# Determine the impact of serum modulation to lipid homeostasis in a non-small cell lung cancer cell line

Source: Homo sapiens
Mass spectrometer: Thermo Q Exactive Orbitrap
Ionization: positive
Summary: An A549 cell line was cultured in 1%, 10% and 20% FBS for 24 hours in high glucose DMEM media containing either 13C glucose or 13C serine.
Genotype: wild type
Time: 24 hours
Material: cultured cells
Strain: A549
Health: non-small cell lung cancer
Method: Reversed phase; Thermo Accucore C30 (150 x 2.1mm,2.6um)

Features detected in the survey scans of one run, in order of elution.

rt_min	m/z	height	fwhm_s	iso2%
18.94	729.611	7.9e5	8	-
18.94	801.551	3.6e5	6	-
18.94	791.654	3.1e5	10	-
18.95	740.558	8.2e5	15	-
18.95	825.605	3.9e5	7	-
18.95	503.107	3.0e5	9	-
18.95	851.674	2.5e5	10	60
18.95	860.613	2.1e5	9	-
18.95	725.163	2.1e5	6	-
18.95	342.107	1.4e5	9	-
18.95	685.435	1.4e5	14	-
18.95	709.548	1.3e5	7	-
18.95	406.138	1.2e5	16	-
18.96	749.607	4.4e5	3	-
18.96	847.662	3.5e5	10	91
18.96	692.691	1.8e5	9	-
18.96	786.251	1.2e5	7	-
18.97	750.611	5.4e5	5	-
18.97	822.597	4.5e5	11	-
18.97	753.621	3.9e5	5	-
18.97	754.624	3.2e5	5	68
18.97	415.036	1.5e5	9	-
18.97	359.028	1.4e5	9	-
18.97	996.307	1.4e5	5	-
18.97	807.617	1.3e5	5	-
18.97	694.328	1.2e5	3	-
18.97	785.617	1.2e5	7	-
18.98	792.587	5.7e5	12	-
18.98	752.617	4.3e5	5	-
18.98	826.608	1.6e5	6	-
18.98	855.647	1.1e5	6	-
18.99	820.584	1.9e5	7	-
19.00	808.642	2.5e5	11	-
19.00	477.477	2.4e5	32	-
19.00	322.077	1.6e5	172	-
19.00	782.545	1.5e5	5	-
19.00	607.390	1.3e5	9	-
19.00	248.058	1.2e5	25	-
19.00	326.128	1.2e5	9	-
19.00	369.351	1.1e5	5	-
19.00	241.101	1.1e5	5	-
19.01	758.569	1.1e6	8	-
19.01	794.570	7.6e5	6	-
19.01	630.332	1.5e5	24	-
19.01	249.133	1.2e5	23	-
19.01	356.068	1.1e5	25	-
19.02	775.588	4.9e5	5	-
19.02	676.528	3.2e5	6	-
19.02	596.566	3.1e5	6	-
19.02	828.669	2.9e5	16	-
19.02	591.534	2.2e5	7	-
19.02	757.585	1.4e5	3	-
19.02	888.442	1.1e5	5	-
19.03	754.536	2.7e5	7	-
19.03	792.550	2.5e5	9	-
19.03	679.537	2.2e5	7	-
19.03	741.585	2.1e5	5	-
19.03	594.545	1.6e5	6	-
19.03	685.557	1.4e5	5	-
19.03	683.551	1.4e5	3	-
19.03	481.443	1.2e5	20	-
19.04	882.276	5.8e5	5	-
19.04	652.660	3.4e5	7	-
19.04	920.352	2.8e5	5	-
19.04	757.546	2.0e5	6	-
19.04	629.550	1.9e5	7	-
19.04	689.572	1.4e5	9	-
19.04	350.326	1.1e5	10	-
19.05	824.616	9.1e5	11	-
19.05	905.351	5.0e5	5	-
19.05	717.593	2.9e5	8	-
19.05	898.250	2.1e5	4	-
19.05	908.234	1.4e5	12	-
19.05	740.501	1.2e5	5	-
19.05	310.143	1.1e5	5	-
19.06	727.535	7.4e5	6	-
19.06	564.534	2.3e5	7	-
19.06	1197.628	1.7e5	6	-
19.06	777.233	1.2e5	20	-
19.06	462.297	1.2e5	2	-
19.07	561.524	7.3e5	6	14
19.07	746.509	3.3e5	5	-
19.07	364.260	1.4e5	6	-
19.07	360.323	1.4e5	17	-
19.07	749.517	1.3e5	5	-
19.08	750.541	5.7e5	8	-
19.08	339.289	1.9e5	11	-
19.09	816.589	3.9e5	13	-
19.09	605.622	2.6e5	6	-
19.09	780.211	1.5e5	13	-
19.09	684.576	1.1e5	5	-
19.09	269.153	1.1e5	6	-
19.09	622.649	3.9e5	7	-
19.09	573.559	1.8e5	3	-
19.09	745.674	1.5e5	4	-
19.09	575.566	1.4e5	3	-
19.09	972.248	1.2e5	14	-
19.10	737.648	8.4e5	11	-
19.10	734.638	7.3e5	10	-
19.10	741.661	4.3e5	11	55
